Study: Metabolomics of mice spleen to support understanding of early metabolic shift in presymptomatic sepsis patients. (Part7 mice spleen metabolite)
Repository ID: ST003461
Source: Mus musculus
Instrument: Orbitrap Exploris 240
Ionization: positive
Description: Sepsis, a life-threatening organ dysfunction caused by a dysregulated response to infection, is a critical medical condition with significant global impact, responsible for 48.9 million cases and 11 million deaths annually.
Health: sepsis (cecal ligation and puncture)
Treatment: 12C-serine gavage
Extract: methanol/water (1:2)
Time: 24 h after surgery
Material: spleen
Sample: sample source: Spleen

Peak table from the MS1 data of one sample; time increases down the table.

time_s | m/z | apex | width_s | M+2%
395 | 132.102 | 9.9e5 | 3 | -
395 | 332.218 | 9.7e5 | 3 | -
395 | 656.349 | 9.3e5 | 3 | -
395 | 716.892 | 4.9e5 | 3 | -
395 | 289.095 | 4.8e5 | 3 | -
395 | 364.187 | 4.3e5 | 5 | -
395 | 774.671 | 4.0e5 | 3 | -
395 | 716.389 | 3.2e5 | 3 | -
395 | 223.154 | 2.3e5 | 11 | -
395 | 717.142 | 2.2e5 | 3 | -
395 | 555.278 | 1.9e5 | 3 | -
395 | 104.071 | 1.7e5 | 3 | -
396 | 469.602 | 1.7e6 | 3 | -
396 | 377.185 | 6.7e5 | 3 | -
396 | 738.400 | 6.1e5 | 3 | -
396 | 738.149 | 4.2e5 | 3 | -
396 | 130.086 | 4.0e5 | 3 | -
396 | 564.829 | 3.3e5 | 3 | -
396 | 542.798 | 2.7e5 | 3 | -
396 | 626.822 | 1.4e6 | 3 | -
396 | 415.219 | 1.3e6 | 3 | -
396 | 466.614 | 1.1e6 | 3 | -
396 | 267.168 | 1.1e6 | 3 | -
396 | 86.096 | 9.0e5 | 3 | -
396 | 658.816 | 7.6e5 | 3 | -
396 | 650.706 | 7.1e5 | 3 | -
396 | 644.909 | 5.9e5 | 3 | -
396 | 655.396 | 5.3e5 | 3 | -
396 | 490.286 | 4.8e5 | 3 | -
396 | 458.309 | 4.6e5 | 3 | -
396 | 430.275 | 4.5e5 | 3 | -
396 | 71.981 | 4.4e5 | 3 | -
396 | 630.805 | 4.3e5 | 3 | -
396 | 288.192 | 4.2e5 | 3 | -
396 | 384.190 | 4.2e5 | 3 | -
396 | 336.192 | 4.2e5 | 4 | -
396 | 331.989 | 3.8e5 | 3 | -
396 | 592.837 | 3.4e5 | 3 | -
396 | 674.785 | 2.8e5 | 3 | -
396 | 187.108 | 2.3e5 | 4 | -
396 | 372.223 | 2.0e5 | 3 | -
397 | 296.158 | 1.4e6 | 3 | -
397 | 256.166 | 1.2e6 | 3 | -
397 | 257.150 | 1.0e6 | 3 | -
397 | 642.602 | 8.6e5 | 2 | -
397 | 642.100 | 6.7e5 | 2 | -
397 | 572.341 | 5.7e5 | 3 | -
397 | 646.773 | 4.0e5 | 3 | -
397 | 418.552 | 4.0e5 | 3 | -
397 | 68.869 | 2.8e5 | 3 | -
397 | 225.160 | 2.4e5 | 3 | -
398 | 316.223 | 1.3e6 | 3 | -
398 | 557.329 | 6.8e5 | 3 | -
398 | 338.205 | 5.7e5 | 3 | -
398 | 495.767 | 4.6e5 | 3 | -
398 | 187.096 | 3.8e5 | 3 | -
398 | 201.123 | 3.1e5 | 7 | -
398 | 679.517 | 3.0e5 | 7 | -
398 | 533.659 | 3.0e5 | 3 | -
398 | 405.215 | 3.0e5 | 3 | -
398 | 783.590 | 2.8e5 | 3 | -
398 | 399.260 | 2.2e5 | 5 | -
398 | 677.639 | 1.8e5 | 3 | -
398 | 454.766 | 1.8e5 | 3 | -
398 | 397.748 | 8.2e5 | 3 | -
398 | 774.445 | 7.7e5 | 3 | -
398 | 774.587 | 7.3e5 | 3 | -
398 | 774.301 | 6.5e5 | 3 | -
398 | 688.135 | 6.3e5 | 3 | -
398 | 774.730 | 5.6e5 | 3 | -
398 | 903.350 | 4.9e5 | 4 | -
398 | 776.303 | 4.4e5 | 3 | -
398 | 776.875 | 4.2e5 | 3 | -
398 | 905.685 | 4.0e5 | 3 | -
398 | 903.685 | 3.6e5 | 4 | -
398 | 791.882 | 3.5e5 | 3 | -
398 | 774.874 | 3.5e5 | 4 | -
398 | 903.183 | 3.5e5 | 4 | -
398 | 914.019 | 3.4e5 | 5 | -
398 | 783.733 | 3.1e5 | 5 | -
398 | 792.025 | 3.1e5 | 3 | -
398 | 778.167 | 2.9e5 | 3 | -
398 | 905.519 | 2.9e5 | 4 | -
398 | 777.917 | 2.6e5 | 3 | -
398 | 781.729 | 2.3e5 | 3 | -
398 | 906.020 | 2.3e5 | 3 | -
398 | 781.874 | 2.1e5 | 5 | -
398 | 777.018 | 2.1e5 | 3 | -
399 | 690.289 | 1.3e6 | 3 | -
399 | 687.885 | 7.8e5 | 3 | -
399 | 447.227 | 7.6e5 | 4 | -
399 | 776.447 | 7.0e5 | 3 | -
399 | 776.733 | 6.0e5 | 3 | -
399 | 776.589 | 5.6e5 | 3 | -
399 | 793.885 | 4.7e5 | 3 | -
399 | 926.028 | 4.4e5 | 3 | -
399 | 793.742 | 4.3e5 | 3 | -
399 | 679.642 | 4.1e5 | 3 | -
399 | 526.264 | 4.1e5 | 3 | -
399 | 687.634 | 4.1e5 | 3 | -
399 | 681.328 | 3.9e5 | 3 | -
399 | 781.445 | 3.9e5 | 3 | -
399 | 754.152 | 3.8e5 | 2 | -
399 | 753.865 | 3.6e5 | 3 | -
399 | 783.875 | 3.6e5 | 3 | -
399 | 392.218 | 3.4e5 | 5 | -
399 | 781.587 | 3.2e5 | 3 | -
399 | 923.528 | 3.2e5 | 3 | -
399 | 793.597 | 2.6e5 | 3 | -
399 | 679.767 | 2.6e5 | 3 | -
399 | 923.359 | 2.6e5 | 3 | -
399 | 925.863 | 2.4e5 | 3 | -
399 | 679.391 | 2.3e5 | 3 | -
399 | 794.026 | 2.3e5 | 3 | -
399 | 74.483 | 2.3e5 | 3 | -
399 | 911.851 | 2.3e5 | 3 | -
399 | 794.170 | 2.3e5 | 3 | -
399 | 911.677 | 2.0e5 | 3 | -
400 | 674.321 | 1.7e6 | 4 | -
400 | 328.223 | 1.7e6 | 3 | -
400 | 604.984 | 1.2e6 | 3 | -
400 | 73.704 | 1.1e6 | 3 | -
400 | 430.302 | 9.2e5 | 3 | -
400 | 642.373 | 8.9e5 | 3 | -
400 | 73.760 | 8.6e5 | 3 | -
400 | 382.245 | 7.0e5 | 3 | -
400 | 841.789 | 5.7e5 | 3 | -
400 | 799.675 | 4.5e5 | 2 | -
400 | 701.280 | 4.1e5 | 3 | -
400 | 689.787 | 3.8e5 | 3 | -
400 | 879.340 | 3.5e5 | 3 | -
400 | 73.816 | 3.3e5 | 3 | -
400 | 754.009 | 3.0e5 | 3 | -
400 | 698.849 | 2.9e5 | 3 | -
400 | 799.424 | 2.9e5 | 9 | -
400 | 521.782 | 2.5e5 | 3 | -
400 | 783.445 | 2.5e5 | 4 | -
400 | 212.118 | 2.4e5 | 3 | -
400 | 700.777 | 2.4e5 | 3 | -
400 | 683.372 | 2.1e5 | 3 | -
400 | 879.174 | 2.0e5 | 5 | -
400 | 685.311 | 1.9e5 | 3 | -
400 | 926.195 | 1.9e5 | 4 | -
400 | 352.221 | 1.8e6 | 3 | -
400 | 308.160 | 1.5e6 | 3 | -
400 | 213.160 | 1.3e6 | 3 | -
400 | 631.845 | 1.1e6 | 3 | -
400 | 631.594 | 9.9e5 | 3 | -
400 | 375.203 | 9.5e5 | 3 | -
400 | 290.150 | 8.3e5 | 2 | -
400 | 240.096 | 7.5e5 | 2 | -
400 | 143.118 | 6.3e5 | 3 | -
400 | 486.292 | 5.0e5 | 3 | -
400 | 171.113 | 4.8e5 | 2 | -
400 | 534.312 | 3.8e5 | 3 | -
400 | 679.867 | 2.4e5 | 3 | -
401 | 814.180 | 1.8e6 | 3 | -
401 | 717.864 | 1.5e6 | 3 | -
401 | 813.679 | 1.1e6 | 3 | -
401 | 918.473 | 1.0e6 | 3 | -
401 | 956.817 | 6.6e5 | 3 | -
401 | 590.968 | 6.0e5 | 3 | -
401 | 560.845 | 5.4e5 | 3 | -
401 | 566.276 | 4.4e5 | 3 | -
401 | 720.396 | 4.2e5 | 2 | -
401 | 720.147 | 3.9e5 | 3 | -
401 | 602.833 | 3.2e5 | 3 | -
401 | 416.249 | 2.4e5 | 3 | -
401 | 198.160 | 1.9e5 | 5 | -
401 | 604.861 | 1.7e5 | 3 | -
402 | 430.243 | 1.8e6 | 3 | -
402 | 435.260 | 1.6e6 | 3 | -
402 | 185.128 | 1.5e6 | 3 | -
402 | 157.133 | 1.1e6 | 3 | -
402 | 255.110 | 8.8e5 | 3 | -
402 | 160.076 | 8.6e5 | 3 | -
402 | 710.906 | 7.6e5 | 3 | -
402 | 289.116 | 5.3e5 | 3 | -
402 | 609.656 | 3.9e5 | 2 | -
402 | 474.273 | 3.1e5 | 2 | -
402 | 484.315 | 2.2e5 | 2 | -
402 | 651.546 | 1.7e5 | 3 | -
402 | 480.251 | 7.7e5 | 3 | -
402 | 332.218 | 3.8e5 | 2 | -
402 | 267.180 | 3.6e5 | 5 | -
402 | 749.409 | 3.0e5 | 3 | -
402 | 788.910 | 2.9e5 | 3 | -
402 | 366.202 | 2.7e5 | 3 | -
402 | 199.126 | 1.8e5 | 20 | -
403 | 275.160 | 1.3e6 | 3 | -
403 | 664.105 | 7.7e5 | 3 | -
403 | 419.209 | 7.6e5 | 3 | -
403 | 412.209 | 5.2e5 | 3 | -
403 | 749.158 | 3.7e5 | 3 | -
403 | 336.137 | 3.2e5 | 6 | -
403 | 885.138 | 3.0e5 | 3 | -
403 | 397.185 | 2.2e5 | 4 | -
403 | 554.811 | 2.1e5 | 3 | -
403 | 165.091 | 1.7e5 | 9 | -
404 | 257.150 | 1.7e6 | 3 | -
